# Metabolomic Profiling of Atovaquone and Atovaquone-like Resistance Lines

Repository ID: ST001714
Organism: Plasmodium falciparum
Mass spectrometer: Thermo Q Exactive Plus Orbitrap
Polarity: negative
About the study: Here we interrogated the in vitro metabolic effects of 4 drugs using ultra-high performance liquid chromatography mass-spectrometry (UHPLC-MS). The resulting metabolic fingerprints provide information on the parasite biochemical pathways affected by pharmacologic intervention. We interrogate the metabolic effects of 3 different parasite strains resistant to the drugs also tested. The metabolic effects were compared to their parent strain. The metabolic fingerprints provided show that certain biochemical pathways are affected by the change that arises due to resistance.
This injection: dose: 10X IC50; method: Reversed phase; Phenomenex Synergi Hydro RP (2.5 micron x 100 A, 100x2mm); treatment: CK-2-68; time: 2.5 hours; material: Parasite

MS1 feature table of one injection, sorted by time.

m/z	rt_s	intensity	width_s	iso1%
96.970	35	4.0e5	36	-
236.992	46	7.3e5	4	3
187.010	46	3.7e5	4	5
359.015	46	3.2e5	4	12
229.057	46	2.8e5	4	8
379.004	46	2.6e5	3	25
485.049	46	2.5e5	3	46
329.022	46	2.2e5	4	24
238.981	46	1.5e5	4	10
176.981	46	1.3e5	4	13
258.940	46	9.8e4	4	24
331.969	46	9.2e4	4	-
301.027	46	4.9e5	3	22
371.069	46	1.1e5	3	29
425.040	47	3.9e5	3	33
299.006	47	1.5e5	4	-
269.013	47	1.4e5	4	10
318.996	47	1.2e5	5	16
383.030	47	1.0e5	3	24
284.029	48	4.0e5	5	26
507.043	48	3.2e5	3	34
589.047	48	1.7e5	3	32
671.050	48	1.0e5	2	40
529.038	49	5.9e5	5	21
611.041	49	2.9e5	6	26
693.045	49	1.6e5	5	31
140.999	50	9.5e4	5	-
545.012	51	2.1e5	17	25
627.015	51	1.4e5	16	33
709.019	51	9.7e4	16	-
157.994	51	9.4e4	4	-
127.001	52	3.6e5	6	-
203.023	52	2.0e5	4	-
141.033	52	2.2e5	7	-
140.999	53	1.8e5	5	-
141.001	54	1.8e5	3	-
381.006	56	4.4e5	16	-
203.023	56	1.7e5	9	-
299.003	56	2.7e5	17	-
121.030	58	1.5e5	3	-
463.009	59	5.7e5	17	-
127.001	59	3.8e5	8	-
140.999	59	1.2e5	4	-
383.004	59	1.1e5	17	-
560.986	59	9.6e4	15	37
396.979	59	9.3e4	13	24
141.029	60	1.8e5	3	-
141.000	61	2.6e5	8	-
465.006	61	1.1e5	16	-
141.046	61	1.1e5	6	-
141.033	62	3.8e5	3	6
464.011	62	1.1e5	16	-
478.982	62	1.5e5	13	-
127.001	63	5.9e5	3	-
140.986	63	1.8e5	9	-
141.000	63	3.9e5	6	-
173.104	63	2.6e5	17	-
141.035	63	2.2e5	3	10
733.013	63	1.7e5	10	-
140.779	63	1.2e5	6	-
140.996	64	1.0e5	5	-
787.989	65	1.1e5	10	-
141.046	65	1.7e5	6	-
555.114	65	1.7e5	8	23
388.985	65	1.4e5	9	-
243.075	65	1.3e5	9	-
141.039	65	1.2e5	5	-
518.949	65	1.2e5	7	-
599.958	65	1.1e5	9	-
797.042	66	4.8e5	17	27
391.108	66	3.4e5	12	15
254.968	66	3.1e5	9	-
407.081	66	2.0e5	9	18
213.086	66	1.8e5	7	-
780.002	66	1.8e5	7	49
571.088	66	1.6e5	9	-
772.014	66	1.5e5	10	57
778.935	66	1.5e5	8	-
155.032	66	1.1e5	13	-
735.094	66	1.1e5	7	22
637.117	66	1.1e5	8	-
653.091	66	1.0e5	10	33
739.000	66	9.7e4	9	77
127.001	66	7.0e5	7	3
762.961	66	6.4e5	7	20
309.104	66	3.9e5	12	12
434.948	66	3.2e5	9	19
333.054	66	2.7e5	13	20
373.011	66	2.2e5	11	-
185.022	66	1.9e5	9	-
489.084	66	1.9e5	9	-
415.058	66	1.7e5	13	21
325.078	66	1.2e5	8	-
352.945	66	1.1e5	9	-
497.060	66	1.1e5	9	-
552.990	66	9.9e4	8	-
598.954	67	7.2e5	8	-
680.958	67	7.1e5	8	22
516.951	67	5.4e5	8	17
291.007	67	3.0e5	14	11
473.110	67	2.2e5	10	18
349.028	67	1.5e5	7	-
696.932	67	1.4e5	9	26
600.952	67	1.4e5	8	-
306.981	67	1.3e5	6	-
455.013	67	1.2e5	10	-
431.031	67	1.2e5	12	-
614.928	67	1.1e5	5	-
634.994	67	9.8e4	7	-
251.051	67	4.1e5	16	9
209.004	67	2.2e5	17	-
470.987	67	1.1e5	10	-
772.516	67	9.1e4	8	92
200.033	68	3.1e5	4	-
282.036	68	2.4e5	5	-
544.019	68	1.7e5	4	-
131.083	68	1.6e5	13	-
708.026	68	1.6e5	4	-
758.081	68	1.4e5	4	-
790.029	68	1.4e5	4	-
400.072	68	1.4e5	4	-
462.016	68	1.1e5	4	-
170.051	68	1.0e5	10	-
380.013	68	9.8e4	3	-
255.107	69	6.5e5	5	8
364.039	69	4.8e5	5	13
512.071	69	4.8e5	4	14
250.166	69	4.2e5	4	11
528.045	69	4.0e5	4	19
446.042	69	4.0e5	4	14
610.049	69	3.7e5	4	17
594.075	69	3.3e5	4	18
692.052	69	2.7e5	4	21
337.111	69	2.6e5	5	-
318.068	69	2.2e5	5	-
774.055	69	2.1e5	3	24
676.078	69	2.0e5	3	26
141.005	69	1.9e5	3	-
626.022	69	1.6e5	4	-
307.151	69	1.4e5	9	-
419.114	69	1.3e5	5	-
501.117	69	1.1e5	5	-
271.081	69	9.2e4	6	-
336.186	69	2.0e5	3	18
356.104	69	1.1e5	4	-
141.040	69	1.1e5	6	-
217.003	70	1.6e5	8	-
141.034	71	2.4e5	3	-
459.059	71	1.1e5	2	-
295.052	72	4.8e5	3	-
268.041	72	4.2e5	3	-
391.071	72	3.6e5	3	-
193.065	72	3.3e5	5	-
350.045	72	2.7e5	2	-
377.056	72	2.4e5	3	-
368.229	72	2.2e5	3	-
320.034	72	2.2e5	3	-
238.031	72	2.0e5	3	-
257.075	72	1.7e5	3	-
432.047	72	1.5e5	3	-
473.074	72	1.3e5	2	-
334.050	72	1.2e5	2	-
393.030	72	1.2e5	3	-
402.037	72	1.2e5	3	-
489.048	72	1.2e5	2	-
366.018	72	1.0e5	2	-
229.023	72	9.9e4	3	-
260.125	72	9.7e4	6	-
311.026	72	9.6e4	2	-
202.012	72	9.4e4	3	-
483.100	72	5.7e5	2	13
114.020	72	3.4e5	2	-
417.072	72	3.2e5	3	-
565.104	72	2.5e5	2	-
321.080	72	2.5e5	3	-
499.074	72	2.4e5	2	-
128.035	72	2.3e5	2	-
252.046	72	2.0e5	3	-
581.077	72	1.8e5	2	-
407.045	72	1.3e5	3	-
228.060	72	9.6e4	2	-
416.053	72	9.6e4	2	-
647.107	72	9.1e4	2	-
200.054	73	6.4e5	3	7
272.086	73	6.1e5	2	-
323.096	73	3.9e5	3	-
299.097	73	3.6e5	2	-
334.105	73	3.3e5	3	-
258.070	73	2.3e5	3	-
487.145	73	2.2e5	3	-
231.060	73	1.8e5	3	-
256.091	73	1.8e5	3	-
243.038	73	1.8e5	3	-
242.076	73	1.7e5	3	-
180.059	73	1.6e5	2	-
215.065	73	1.5e5	2	-
212.054	73	1.4e5	3	-
245.075	73	1.3e5	2	-
285.081	73	1.3e5	3	-
203.104	73	1.2e5	6	-
661.178	73	1.2e5	2	-
282.057	73	1.1e5	2	-
380.090	73	1.1e5	2	-
569.148	73	1.0e5	2	-
201.049	73	1.0e5	2	-
256.104	73	6.2e5	2	-
127.051	73	6.2e5	5	5
311.110	73	5.9e5	3	-
185.093	73	5.9e5	2	13
214.049	73	5.1e5	5	-
268.104	73	4.8e5	2	-
313.113	73	4.3e5	3	-
378.132	73	3.9e5	3	-
348.121	73	3.7e5	2	-
312.130	73	3.3e5	7	-
579.175	73	2.8e5	3	-
228.099	73	2.7e5	5	-
291.131	73	2.7e5	3	-
205.083	73	2.4e5	5	-
665.223	73	2.4e5	3	25
146.059	73	2.2e5	5	-
421.116	73	2.1e5	2	17
254.088	73	2.1e5	3	-
217.119	73	1.8e5	4	-
95.025	73	1.6e5	5	-
277.115	73	1.6e5	3	-
161.057	73	1.4e5	4	-
415.184	73	1.4e5	4	-
269.088	73	1.2e5	3	-
307.115	73	1.1e5	6	-
651.208	73	1.1e5	2	-
342.134	73	9.9e4	4	-
305.079	73	9.7e4	3	-
513.145	74	7.3e5	4	19
215.104	74	6.3e5	8	11
316.117	74	3.9e5	7	-
757.253	74	3.6e5	3	26
367.172	74	3.0e5	4	-
237.056	74	2.4e5	2	-
237.135	74	1.8e5	8	-
189.088	74	1.7e5	4	-
413.171	74	1.6e5	3	-
773.227	74	1.5e5	2	-
357.151	74	1.5e5	3	-
333.079	74	1.5e5	3	-
452.147	74	1.1e5	6	-
310.114	74	1.0e5	7	-
93.971	74	1.0e5	5	-
392.161	74	9.8e4	3	-
237.127	75	7.0e5	7	8
237.058	75	2.5e5	6	-
237.025	75	2.3e5	4	-
419.256	75	2.0e5	7	-
397.182	75	1.9e5	7	-
368.149	75	1.6e5	6	-
119.035	76	4.3e5	7	-
89.024	76	3.7e5	5	-
237.138	76	2.8e5	3	-
180.059	76	2.7e5	10	-
494.194	76	2.6e5	6	-
237.155	76	2.1e5	3	-
237.042	76	1.9e5	3	-
507.186	76	1.6e5	5	-
545.213	76	1.1e5	7	-
131.035	76	1.1e5	12	-
181.046	76	1.5e5	3	-
479.181	76	1.0e5	6	-
113.024	77	3.7e5	10	-
236.573	77	1.7e5	7	-
361.135	77	1.4e5	6	-
237.610	77	1.0e5	9	-
657.269	77	4.3e5	6	31
240.098	77	1.9e5	10	-
93.971	77	1.1e5	8	-
116.928	78	5.2e5	7	-
161.045	78	4.8e5	8	13
89.024	78	4.6e5	5	8
143.035	78	3.0e5	6	-
164.039	78	1.3e5	10	-
131.054	78	1.1e5	8	-
101.024	78	2.8e5	9	-
227.077	78	1.5e5	8	-
228.100	78	9.8e4	2	-
87.009	78	9.5e4	7	-
337.017	79	1.5e5	11	-
477.176	79	1.4e5	5	-
363.151	80	2.2e5	6	-
274.141	80	1.2e5	12	-
602.236	81	6.3e5	6	18
119.035	81	3.3e5	3	-
237.046	81	1.8e5	3	-
170.022	81	1.3e5	4	-
237.167	81	9.6e4	5	-
600.221	81	1.9e5	6	24
799.275	81	1.9e5	5	-
286.081	81	1.7e5	11	-
680.238	81	1.1e5	7	-
122.985	81	1.0e5	3	-
320.075	82	6.8e5	8	-
422.143	82	4.3e5	6	14
328.128	82	3.8e5	8	12
115.059	82	2.4e5	3	-
364.138	82	2.0e5	7	-
294.119	82	1.5e5	9	-
301.117	82	1.3e5	8	-
450.168	82	1.1e5	6	-
785.303	82	9.6e4	6	-
314.112	82	9.5e4	6	-
505.157	82	2.5e5	6	19
219.045	82	1.5e5	10	-
702.196	83	1.2e5	6	-
503.141	83	9.9e4	5	23
458.181	83	9.7e4	6	-
519.129	83	9.6e4	8	-
603.224	84	5.9e5	7	21
237.055	84	2.2e5	5	-
297.122	84	6.3e5	7	13
217.048	84	5.2e5	13	9
387.144	84	5.1e5	6	18
400.093	84	2.8e5	13	-
744.243	84	2.3e5	6	20
149.045	84	2.3e5	12	-
119.035	84	2.1e5	15	-
502.160	84	1.7e5	12	-
270.111	84	1.6e5	11	-
786.290	84	1.3e5	6	36
203.104	84	1.2e5	6	-
230.115	84	9.4e4	8	-
371.137	85	4.0e5	7	15
464.097	85	3.7e5	8	11
122.985	85	1.3e5	8	-
353.089	85	1.3e5	8	-
243.076	85	1.3e5	10	-
583.159	85	1.1e5	9	-
689.210	85	1.1e5	6	-
506.144	85	4.3e5	8	-
228.064	85	3.5e5	11	-
333.079	85	1.1e5	10	-
370.140	85	1.0e5	8	-
296.135	86	6.2e5	8	12
170.022	86	3.3e5	12	-
608.212	86	1.7e5	8	17
399.198	86	1.3e5	5	23
647.163	86	1.0e5	7	-
237.127	86	9.5e4	4	-
244.130	86	2.0e5	6	18
154.027	86	1.6e5	11	-
280.108	86	1.2e5	5	-
281.105	87	5.0e5	4	12
131.046	87	4.9e5	9	-
191.073	87	4.8e5	5	7
196.059	87	1.5e5	9	-
324.083	88	6.5e5	10	-
278.124	88	2.3e5	6	15
104.035	88	2.1e5	8	-
507.148	88	1.4e5	9	14
190.077	88	1.1e5	5	-
353.126	88	9.4e4	5	-
250.129	88	2.9e5	5	9
154.062	88	1.7e5	7	-
303.013	88	1.5e5	9	-
237.989	88	1.2e5	12	-
280.035	88	9.8e4	17	-
369.188	88	9.6e4	5	-
276.085	89	1.3e5	6	-
263.094	89	1.0e5	5	-
405.081	89	2.4e5	8	36
187.109	90	6.8e5	6	8
282.119	90	9.1e4	8	-
304.018	91	1.0e5	7	-
309.130	91	1.0e5	8	-
209.067	92	4.5e5	6	8
304.080	92	2.3e5	7	10
316.151	92	1.3e5	5	-
406.148	92	9.5e4	5	-
199.038	92	1.5e5	7	-
598.249	92	1.2e5	8	30
497.186	92	1.1e5	8	28
283.105	93	2.4e5	5	11
526.172	93	1.7e5	5	19
229.083	94	1.5e5	6	-
279.073	94	4.2e5	6	-
376.152	94	4.0e5	6	16
214.049	94	3.5e5	7	7
381.141	94	1.8e5	7	19
208.119	94	1.2e5	7	-
276.109	94	1.2e5	5	-
296.135	95	4.7e5	6	13
274.061	95	1.9e5	7	10
271.107	95	1.7e5	4	-
337.136	95	1.6e5	5	-
212.060	95	3.6e5	6	5
193.072	95	1.5e5	8	-
280.078	96	3.2e5	6	-
402.199	96	2.5e5	6	16
279.156	96	1.0e5	7	-
184.059	97	1.2e5	7	-
271.022	98	5.1e5	10	7
282.156	98	3.3e5	5	10
393.071	98	1.6e5	10	15
